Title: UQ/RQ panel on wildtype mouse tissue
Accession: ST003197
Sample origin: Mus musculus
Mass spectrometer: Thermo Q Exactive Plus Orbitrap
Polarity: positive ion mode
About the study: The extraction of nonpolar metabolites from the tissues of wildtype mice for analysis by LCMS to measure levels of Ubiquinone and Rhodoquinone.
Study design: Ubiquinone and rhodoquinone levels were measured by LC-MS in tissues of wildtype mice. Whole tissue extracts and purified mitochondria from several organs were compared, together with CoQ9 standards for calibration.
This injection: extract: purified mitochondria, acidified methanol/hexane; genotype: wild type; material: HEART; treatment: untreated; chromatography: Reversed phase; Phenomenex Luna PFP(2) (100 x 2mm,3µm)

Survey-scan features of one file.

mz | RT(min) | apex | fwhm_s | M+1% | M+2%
780.700 | 4.79 | 2.7e4 | 8 | - | -
772.633 | 4.79 | 2.4e4 | 6 | - | -
825.677 | 4.79 | 2.3e4 | 6 | - | -
974.755 | 4.79 | 2.1e4 | 4 | - | -
990.719 | 4.79 | 2.1e4 | 4 | - | -
955.772 | 4.79 | 2.0e4 | 4 | - | -
759.578 | 4.79 | 2.0e4 | 9 | - | -
853.713 | 4.79 | 1.9e4 | 11 | - | -
662.607 | 4.79 | 1.7e4 | 8 | - | -
854.704 | 4.79 | 1.6e4 | 4 | - | -
674.505 | 4.79 | 1.6e4 | 4 | - | -
941.740 | 4.80 | 5.8e4 | 7 | 69 | -
692.656 | 4.80 | 4.2e4 | 17 | - | -
967.777 | 4.80 | 3.8e4 | 4 | 91 | -
843.704 | 4.80 | 3.6e4 | 4 | - | -
770.656 | 4.80 | 3.4e4 | 3 | - | -
919.724 | 4.80 | 3.2e4 | 6 | - | -
755.644 | 4.80 | 2.9e4 | 4 | - | -
827.684 | 4.80 | 2.9e4 | 4 | - | -
856.701 | 4.80 | 2.8e4 | 6 | - | -
878.768 | 4.80 | 2.7e4 | 3 | - | -
857.686 | 4.80 | 2.7e4 | 10 | - | -
820.724 | 4.80 | 2.6e4 | 4 | 63 | 94
752.658 | 4.80 | 2.5e4 | 3 | - | -
685.575 | 4.80 | 2.5e4 | 4 | - | -
796.678 | 4.80 | 2.3e4 | 6 | - | -
659.494 | 4.80 | 2.2e4 | 7 | - | -
839.696 | 4.80 | 2.0e4 | 4 | - | -
725.620 | 4.80 | 1.7e4 | 3 | - | -
882.733 | 4.80 | 1.7e4 | 3 | - | -
757.271 | 4.80 | 1.5e4 | 9 | - | -
962.803 | 4.81 | 5.6e4 | 4 | - | -
668.613 | 4.81 | 5.6e4 | 2 | - | -
786.602 | 4.81 | 5.5e4 | 4 | - | -
666.627 | 4.81 | 5.1e4 | 6 | 49 | -
806.728 | 4.81 | 4.5e4 | 7 | 54 | 49
698.599 | 4.81 | 4.1e4 | 10 | - | -
937.794 | 4.81 | 3.7e4 | 4 | - | -
858.671 | 4.81 | 3.5e4 | 18 | - | -
915.723 | 4.81 | 3.3e4 | 4 | 70 | -
742.627 | 4.81 | 2.9e4 | 6 | - | -
705.505 | 4.81 | 2.9e4 | 8 | - | -
638.575 | 4.81 | 2.8e4 | 5 | - | -
713.617 | 4.81 | 2.7e4 | 5 | - | -
669.608 | 4.81 | 2.5e4 | 6 | - | -
724.632 | 4.81 | 2.5e4 | 6 | - | -
769.655 | 4.81 | 2.5e4 | 4 | - | -
798.676 | 4.81 | 2.4e4 | 11 | - | -
855.733 | 4.81 | 2.4e4 | 4 | - | -
773.654 | 4.81 | 1.8e4 | 7 | - | -
861.495 | 4.81 | 1.7e4 | 8 | - | -
726.250 | 4.81 | 1.5e4 | 22 | - | -
913.738 | 4.83 | 3.2e4 | 3 | 79 | -
729.242 | 4.83 | 2.6e4 | 13 | - | -
664.615 | 4.83 | 2.5e4 | 3 | - | -
738.674 | 4.83 | 2.4e4 | 5 | - | -
719.542 | 4.83 | 2.4e4 | 6 | - | -
847.627 | 4.83 | 2.1e4 | 6 | - | -
687.568 | 4.83 | 2.0e4 | 4 | - | -
891.661 | 4.83 | 1.8e4 | 12 | - | -
688.627 | 4.83 | 1.7e4 | 20 | - | -
703.547 | 4.84 | 4.3e4 | 9 | - | -
640.592 | 4.84 | 3.7e4 | 8 | - | -
700.549 | 4.84 | 3.5e4 | 4 | - | -
744.595 | 4.84 | 3.4e4 | 2 | - | -
745.602 | 4.84 | 2.8e4 | 5 | - | -
863.606 | 4.84 | 2.1e4 | 9 | - | -
715.632 | 4.84 | 1.8e4 | 12 | - | -
701.597 | 4.84 | 1.7e4 | 4 | - | -
627.489 | 4.85 | 5.5e4 | 3 | - | -
687.406 | 4.85 | 2.7e4 | 23 | - | -
775.563 | 4.85 | 2.5e4 | 8 | - | -
944.729 | 4.85 | 2.4e4 | 5 | - | -
704.525 | 4.85 | 2.4e4 | 14 | - | -
604.604 | 4.85 | 2.0e4 | 6 | - | -
608.575 | 4.85 | 1.8e4 | 6 | - | -
714.628 | 4.85 | 1.5e4 | 9 | - | -
692.651 | 4.86 | 3.8e4 | 6 | - | -
717.551 | 4.86 | 3.4e4 | 12 | - | -
743.590 | 4.86 | 3.0e4 | 4 | - | -
810.563 | 4.86 | 3.0e4 | 17 | - | -
642.604 | 4.86 | 2.9e4 | 3 | - | -
892.681 | 4.86 | 2.5e4 | 10 | - | -
719.534 | 4.86 | 2.2e4 | 4 | - | -
728.602 | 4.86 | 2.2e4 | 4 | - | -
978.777 | 4.86 | 1.5e4 | 5 | - | -
842.681 | 4.87 | 4.8e4 | 10 | 68 | -
730.674 | 4.87 | 4.7e4 | 2 | - | -
660.493 | 4.87 | 3.1e4 | 210 | - | -
696.659 | 4.87 | 2.6e4 | 9 | - | -
847.621 | 4.87 | 2.6e4 | 7 | - | -
766.670 | 4.87 | 2.3e4 | 6 | - | -
680.609 | 4.87 | 2.3e4 | 7 | - | -
739.647 | 4.87 | 1.8e4 | 4 | - | -
731.656 | 4.87 | 1.8e4 | 3 | 63 | -
791.678 | 4.88 | 4.5e4 | 3 | - | -
713.626 | 4.88 | 3.3e4 | 7 | - | -
658.498 | 4.88 | 3.1e4 | 6 | - | -
777.581 | 4.88 | 2.6e4 | 38 | - | -
735.553 | 4.88 | 2.5e4 | 6 | - | -
776.567 | 4.88 | 2.4e4 | 7 | - | -
816.654 | 4.88 | 2.2e4 | 4 | - | -
859.682 | 4.88 | 2.0e4 | 8 | - | -
796.661 | 4.88 | 1.8e4 | 4 | - | -
669.598 | 4.88 | 1.5e4 | 4 | - | -
928.751 | 4.89 | 3.1e4 | 20 | 82 | -
712.615 | 4.89 | 3.0e4 | 14 | - | -
699.604 | 4.89 | 3.0e4 | 9 | - | -
707.665 | 4.89 | 1.6e4 | 6 | - | -
703.176 | 4.89 | 1.5e4 | 21 | - | -
865.623 | 4.90 | 4.9e4 | 7 | 61 | -
804.711 | 4.90 | 4.1e4 | 6 | - | -
606.594 | 4.90 | 2.4e4 | 5 | - | -
719.545 | 4.90 | 2.3e4 | 10 | - | -
929.769 | 4.90 | 2.3e4 | 4 | - | -
727.620 | 4.90 | 2.2e4 | 2 | - | -
962.775 | 4.90 | 2.0e4 | 2 | - | -
848.630 | 4.90 | 1.6e4 | 12 | - | -
762.696 | 4.91 | 4.3e4 | 9 | 53 | -
606.582 | 4.91 | 2.8e4 | 6 | - | -
899.744 | 4.91 | 1.7e4 | 4 | - | -
789.616 | 4.92 | 4.1e4 | 8 | - | -
657.585 | 4.92 | 1.7e4 | 12 | - | -
607.522 | 4.93 | 2.9e4 | 3 | - | -
696.644 | 4.93 | 2.7e4 | 6 | - | -
625.597 | 4.93 | 2.2e4 | 3 | - | -
733.546 | 4.93 | 1.8e4 | 5 | - | -
799.604 | 4.93 | 1.6e4 | 2 | - | -
686.643 | 4.94 | 5.3e4 | 6 | - | -
702.165 | 4.94 | 3.1e4 | 24 | - | -
687.628 | 4.94 | 2.7e4 | 7 | - | -
954.774 | 4.94 | 1.9e4 | 12 | - | -
739.096 | 4.94 | 1.5e4 | 4 | - | -
729.630 | 4.95 | 1.9e4 | 5 | - | -
986.780 | 4.95 | 1.6e4 | 10 | - | -
911.725 | 4.96 | 4.8e4 | 18 | - | -
864.269 | 4.96 | 3.8e4 | 3 | - | -
937.746 | 4.96 | 3.3e4 | 4 | - | -
858.678 | 4.96 | 3.0e4 | 11 | - | -
866.272 | 4.96 | 2.7e4 | 3 | - | -
923.771 | 4.96 | 2.7e4 | 30 | 73 | -
901.727 | 4.96 | 2.4e4 | 14 | - | -
649.628 | 4.96 | 2.1e4 | 6 | - | -
829.674 | 4.96 | 2.0e4 | 7 | - | -
760.677 | 4.96 | 2.0e4 | 3 | - | -
694.648 | 4.96 | 1.9e4 | 8 | - | -
728.618 | 4.96 | 1.9e4 | 4 | - | -
730.242 | 4.96 | 1.8e4 | 5 | - | -
626.592 | 4.96 | 1.7e4 | 12 | - | -
613.545 | 4.97 | 4.7e4 | 4 | - | -
921.750 | 4.97 | 3.3e4 | 7 | - | -
671.600 | 4.97 | 3.1e4 | 10 | - | -
946.716 | 4.97 | 2.5e4 | 18 | - | -
830.689 | 4.97 | 2.2e4 | 6 | - | -
876.650 | 4.97 | 1.8e4 | 6 | - | -
765.702 | 4.97 | 1.6e4 | 18 | - | -
768.114 | 4.97 | 1.5e4 | 4 | - | -
615.566 | 4.98 | 5.5e4 | 4 | - | -
938.797 | 4.98 | 5.2e4 | 6 | 72 | -
718.665 | 4.98 | 4.9e4 | 6 | 66 | -
943.754 | 4.98 | 4.8e4 | 7 | - | -
897.741 | 4.98 | 3.8e4 | 34 | - | -
680.586 | 4.98 | 3.8e4 | 3 | - | -
632.648 | 4.98 | 3.6e4 | 6 | - | -
964.830 | 4.98 | 3.3e4 | 4 | - | -
778.692 | 4.98 | 3.1e4 | 9 | - | -
637.640 | 4.98 | 2.9e4 | 9 | - | -
830.698 | 4.98 | 2.9e4 | 5 | - | -
900.748 | 4.98 | 2.7e4 | 15 | - | -
962.792 | 4.98 | 2.5e4 | 10 | - | -
793.576 | 4.98 | 2.2e4 | 3 | - | -
852.723 | 4.98 | 2.1e4 | 6 | - | -
973.737 | 4.98 | 1.8e4 | 4 | - | -
879.774 | 4.98 | 1.8e4 | 8 | - | -
747.554 | 4.98 | 1.8e4 | 4 | - | -
667.646 | 4.98 | 1.8e4 | 4 | - | -
966.771 | 4.98 | 1.7e4 | 4 | - | -
669.614 | 4.98 | 1.6e4 | 9 | - | -
768.645 | 4.98 | 1.6e4 | 6 | - | -
643.513 | 4.98 | 1.5e4 | 6 | - | -
917.716 | 4.99 | 5.0e4 | 16 | - | -
664.656 | 4.99 | 4.2e4 | 6 | 33 | -
886.729 | 4.99 | 3.5e4 | 11 | - | -
926.755 | 4.99 | 3.3e4 | 7 | - | -
871.736 | 4.99 | 3.3e4 | 5 | - | -
669.422 | 4.99 | 3.3e4 | 22 | - | -
796.672 | 4.99 | 3.0e4 | 14 | - | -
889.670 | 4.99 | 2.6e4 | 12 | - | -
752.655 | 4.99 | 2.4e4 | 6 | - | -
755.664 | 4.99 | 2.3e4 | 4 | - | -
731.597 | 4.99 | 2.3e4 | 5 | - | -
815.654 | 4.99 | 2.3e4 | 3 | - | -
743.654 | 4.99 | 2.1e4 | 6 | - | -
640.575 | 4.99 | 2.1e4 | 6 | - | -
655.381 | 4.99 | 2.1e4 | 79 | - | -
742.646 | 4.99 | 2.0e4 | 11 | - | -
872.750 | 4.99 | 1.9e4 | 7 | - | -
844.696 | 4.99 | 1.8e4 | 14 | 74 | -
759.599 | 4.99 | 1.6e4 | 7 | - | -
774.448 | 5.00 | 3.9e4 | 51 | - | -
726.629 | 5.00 | 3.7e4 | 5 | - | -
611.350 | 5.00 | 3.5e4 | 6 | - | -
835.577 | 5.00 | 2.9e4 | 25 | - | -
678.644 | 5.00 | 2.8e4 | 7 | 48 | -
776.713 | 5.00 | 2.6e4 | 6 | 68 | -
888.666 | 5.00 | 2.5e4 | 6 | - | -
708.656 | 5.00 | 2.5e4 | 12 | - | -
797.135 | 5.00 | 2.3e4 | 5 | - | -
899.752 | 5.00 | 2.2e4 | 4 | - | -
925.749 | 5.00 | 2.1e4 | 6 | - | -
710.653 | 5.00 | 2.0e4 | 10 | - | -
757.608 | 5.00 | 2.0e4 | 4 | - | -
806.736 | 5.00 | 2.0e4 | 12 | - | -
861.501 | 5.00 | 2.0e4 | 17 | - | -
868.723 | 5.00 | 2.0e4 | 6 | - | -
617.476 | 5.00 | 1.6e4 | 13 | - | -
961.754 | 5.00 | 1.6e4 | 14 | - | -
703.532 | 5.00 | 1.5e4 | 6 | - | -
634.112 | 5.01 | 4.0e4 | 4 | 48 | -
609.977 | 5.01 | 4.0e4 | 3 | - | -
913.748 | 5.01 | 3.8e4 | 6 | - | -
877.747 | 5.01 | 3.7e4 | 4 | - | -
893.704 | 5.01 | 3.5e4 | 15 | - | -
654.635 | 5.01 | 3.5e4 | 10 | 23 | -
679.482 | 5.01 | 3.4e4 | 6 | - | -
610.390 | 5.01 | 3.4e4 | 4 | - | -
655.489 | 5.01 | 3.1e4 | 2 | - | -
926.765 | 5.01 | 2.9e4 | 6 | - | -
736.680 | 5.01 | 2.9e4 | 14 | 46 | 64
909.705 | 5.01 | 2.8e4 | 9 | - | -
970.779 | 5.01 | 2.8e4 | 5 | - | -
783.611 | 5.01 | 2.7e4 | 3 | - | -
713.449 | 5.01 | 2.7e4 | 26 | - | -
891.698 | 5.01 | 2.7e4 | 9 | - | -
933.686 | 5.01 | 2.7e4 | 19 | - | -
725.244 | 5.01 | 2.5e4 | 27 | - | -
703.405 | 5.01 | 2.2e4 | 6 | - | -
834.759 | 5.01 | 2.2e4 | 5 | - | -
750.690 | 5.01 | 2.1e4 | 11 | - | -
665.683 | 5.01 | 2.0e4 | 8 | - | -
851.728 | 5.01 | 1.7e4 | 8 | - | -
863.625 | 5.01 | 1.6e4 | 6 | - | -
637.626 | 5.01 | 1.5e4 | 4 | - | -
878.759 | 5.02 | 3.5e4 | 7 | - | -
764.710 | 5.02 | 3.0e4 | 14 | - | -
678.632 | 5.02 | 2.9e4 | 6 | - | -
661.499 | 5.02 | 2.8e4 | 26 | 40 | -
788.605 | 5.02 | 2.7e4 | 17 | - | -
769.673 | 5.02 | 2.6e4 | 14 | - | -
907.675 | 5.02 | 2.3e4 | 5 | - | -
879.615 | 5.02 | 2.2e4 | 12 | - | -
754.647 | 5.02 | 2.1e4 | 6 | - | -
887.741 | 5.02 | 2.1e4 | 12 | - | -
767.529 | 5.02 | 2.0e4 | 15 | - | -
827.659 | 5.02 | 2.0e4 | 6 | - | -
822.752 | 5.02 | 1.9e4 | 4 | - | -
726.466 | 5.02 | 1.9e4 | 33 | - | -
677.482 | 5.02 | 1.9e4 | 12 | - | -
623.613 | 5.02 | 1.7e4 | 9 | - | -
753.654 | 5.02 | 1.7e4 | 7 | - | -
990.760 | 5.02 | 1.6e4 | 6 | - | -
777.587 | 5.02 | 1.6e4 | 5 | - | -
729.238 | 5.02 | 1.5e4 | 14 | - | -
826.156 | 5.03 | 2.7e4 | 6 | 100 | -
812.681 | 5.03 | 2.4e4 | 12 | - | -
990.739 | 5.03 | 2.3e4 | 4 | - | -
964.804 | 5.03 | 2.3e4 | 6 | 80 | -
832.621 | 5.03 | 2.2e4 | 4 | - | -
976.776 | 5.03 | 2.1e4 | 6 | - | -
734.706 | 5.03 | 2.1e4 | 7 | - | -
733.549 | 5.03 | 2.0e4 | 52 | - | -
956.755 | 5.03 | 1.9e4 | 14 | - | -
716.647 | 5.03 | 1.7e4 | 4 | - | -
948.736 | 5.03 | 1.6e4 | 8 | - | -
745.593 | 5.04 | 5.7e4 | 6 | - | -
728.580 | 5.04 | 3.7e4 | 3 | - | -
748.548 | 5.04 | 3.2e4 | 34 | - | -
761.583 | 5.04 | 3.0e4 | 5 | - | -
621.545 | 5.04 | 2.8e4 | 5 | - | -
820.738 | 5.04 | 2.6e4 | 7 | - | -
876.787 | 5.04 | 2.5e4 | 6 | - | -
756.653 | 5.04 | 2.4e4 | 12 | - | -
729.618 | 5.04 | 2.2e4 | 7 | - | -
780.712 | 5.04 | 2.1e4 | 12 | - | -
973.757 | 5.04 | 2.0e4 | 4 | - | -
629.505 | 5.04 | 1.7e4 | 11 | - | -
746.583 | 5.05 | 3.1e4 | 4 | - | -
902.689 | 5.05 | 3.0e4 | 6 | - | -
800.682 | 5.05 | 1.5e4 | 5 | - | -
935.719 | 5.06 | 4.0e4 | 12 | - | -
815.640 | 5.06 | 3.9e4 | 6 | 69 | -
836.718 | 5.06 | 3.8e4 | 2 | - | -
936.735 | 5.06 | 3.7e4 | 9 | - | -
810.701 | 5.06 | 3.5e4 | 6 | 71 | -
834.587 | 5.06 | 3.1e4 | 10 | - | -
855.178 | 5.06 | 2.6e4 | 6 | - | -
970.770 | 5.06 | 2.4e4 | 6 | - | -
962.778 | 5.06 | 2.2e4 | 8 | - | -
789.614 | 5.06 | 2.2e4 | 6 | - | -
835.224 | 5.06 | 1.9e4 | 4 | 67 | -
653.639 | 5.07 | 5.3e4 | 15 | - | -
930.776 | 5.07 | 4.7e4 | 7 | - | -
670.617 | 5.07 | 4.4e4 | 6 | - | -
732.675 | 5.07 | 3.4e4 | 5 | 63 | -
671.617 | 5.07 | 3.4e4 | 7 | - | -
931.794 | 5.07 | 2.9e4 | 5 | - | -
761.574 | 5.07 | 2.5e4 | 19 | - | -
785.670 | 5.07 | 2.5e4 | 7 | - | -
834.227 | 5.07 | 2.0e4 | 5 | - | -
972.761 | 5.07 | 2.0e4 | 8 | - | -
838.732 | 5.07 | 1.6e4 | 12 | - | -
909.714 | 5.08 | 5.7e4 | 10 | - | -
904.766 | 5.08 | 4.7e4 | 7 | 65 | -
910.731 | 5.08 | 4.0e4 | 7 | - | -
884.714 | 5.08 | 3.7e4 | 17 | - | -
915.716 | 5.08 | 2.9e4 | 5 | - | -
842.685 | 5.08 | 2.8e4 | 6 | - | -
786.644 | 5.08 | 2.5e4 | 7 | - | -
976.750 | 5.08 | 2.1e4 | 18 | - | -
855.710 | 5.08 | 2.0e4 | 13 | - | -
649.445 | 5.08 | 1.8e4 | 6 | - | -
679.483 | 5.09 | 3.3e4 | 18 | - | -
871.725 | 5.09 | 2.7e4 | 7 | - | -
870.718 | 5.09 | 2.5e4 | 17 | - | -
605.408 | 5.09 | 2.0e4 | 34 | - | -
673.521 | 5.09 | 1.8e4 | 18 | - | -
665.665 | 5.09 | 1.7e4 | 6 | - | -
883.700 | 5.10 | 4.4e4 | 9 | 56 | -
796.523 | 5.10 | 3.2e4 | 7 | - | -
818.471 | 5.10 | 2.7e4 | 28 | - | -
903.713 | 5.10 | 2.5e4 | 6 | - | -
867.724 | 5.10 | 2.1e4 | 2 | - | -
813.711 | 5.10 | 2.0e4 | 4 | - | -
669.636 | 5.10 | 1.9e4 | 4 | - | -
738.539 | 5.10 | 1.7e4 | 10 | - | -
974.727 | 5.10 | 1.7e4 | 6 | - | -
826.708 | 5.10 | 1.6e4 | 5 | - | -
770.656 | 5.11 | 4.0e4 | 6 | - | -
775.597 | 5.11 | 3.6e4 | 5 | - | -
633.619 | 5.11 | 3.3e4 | 14 | - | -
949.712 | 5.11 | 2.1e4 | 7 | - | -
860.669 | 5.12 | 5.5e4 | 3 | - | -
644.600 | 5.12 | 4.3e4 | 6 | 49 | -
968.760 | 5.12 | 2.4e4 | 5 | - | -
705.506 | 5.12 | 2.1e4 | 10 | - | -
706.511 | 5.12 | 1.9e4 | 12 | - | -
657.590 | 5.12 | 1.8e4 | 5 | - | -
698.566 | 5.13 | 3.7e4 | 4 | - | -
913.218 | 5.14 | 2.1e4 | 5 | - | -
722.669 | 5.14 | 2.1e4 | 22 | 51 | -
713.574 | 5.14 | 1.8e4 | 4 | - | -
708.634 | 5.15 | 2.9e4 | 5 | 57 | -
757.683 | 5.15 | 2.0e4 | 6 | - | -
688.643 | 5.16 | 4.0e4 | 5 | 57 | -
829.652 | 5.16 | 2.8e4 | 4 | - | -
749.551 | 5.16 | 2.8e4 | 12 | - | -
792.561 | 5.16 | 2.4e4 | 9 | - | -
972.737 | 5.16 | 2.1e4 | 3 | - | -
659.615 | 5.16 | 1.8e4 | 16 | - | -
669.643 | 5.16 | 1.7e4 | 4 | - | -
975.737 | 5.16 | 1.7e4 | 2 | - | -
640.587 | 5.16 | 1.5e4 | 9 | - | -
744.586 | 5.17 | 5.3e4 | 3 | - | -
842.699 | 5.17 | 2.6e4 | 7 | - | -
724.517 | 5.17 | 2.0e4 | 36 | - | -
942.239 | 5.17 | 2.0e4 | 7 | - | -
781.695 | 5.17 | 2.0e4 | 12 | - | -
816.648 | 5.17 | 2.0e4 | 10 | - | -
692.665 | 5.17 | 1.9e4 | 9 | 31 | -
669.537 | 5.17 | 1.7e4 | 2 | - | -
724.667 | 5.17 | 1.5e4 | 15 | - | -
966.755 | 5.18 | 5.5e4 | 5 | - | -
941.740 | 5.18 | 4.6e4 | 20 | - | -
928.751 | 5.18 | 4.4e4 | 11 | 79 | 80
641.587 | 5.18 | 3.6e4 | 10 | - | -
939.772 | 5.18 | 3.2e4 | 6 | 94 | -
971.762 | 5.18 | 3.1e4 | 9 | - | -
862.770 | 5.18 | 3.1e4 | 12 | - | -
947.718 | 5.18 | 2.5e4 | 23 | - | -
948.721 | 5.18 | 2.4e4 | 12 | - | -
754.658 | 5.18 | 2.3e4 | 15 | - | -
899.767 | 5.18 | 2.2e4 | 12 | - | -
973.733 | 5.18 | 2.2e4 | 12 | - | -
799.679 | 5.18 | 2.0e4 | 6 | - | -
955.766 | 5.18 | 1.7e4 | 8 | - | -
914.783 | 5.19 | 5.6e4 | 7 | - | -
817.468 | 5.19 | 5.2e4 | 14 | - | -
879.755 | 5.19 | 4.5e4 | 6 | - | -
880.766 | 5.19 | 4.2e4 | 13 | - | -
920.721 | 5.19 | 4.1e4 | 12 | - | -
796.542 | 5.19 | 3.5e4 | 15 | - | -
935.704 | 5.19 | 3.4e4 | 22 | - | -
902.715 | 5.19 | 3.4e4 | 7 | - | -
753.509 | 5.19 | 3.3e4 | 12 | 32 | -
827.725 | 5.19 | 3.2e4 | 6 | - | -
885.733 | 5.19 | 3.2e4 | 8 | - | -
944.752 | 5.19 | 3.1e4 | 15 | - | -
706.672 | 5.19 | 2.7e4 | 12 | - | -
682.609 | 5.19 | 2.7e4 | 6 | - | -
870.730 | 5.19 | 2.6e4 | 5 | - | -
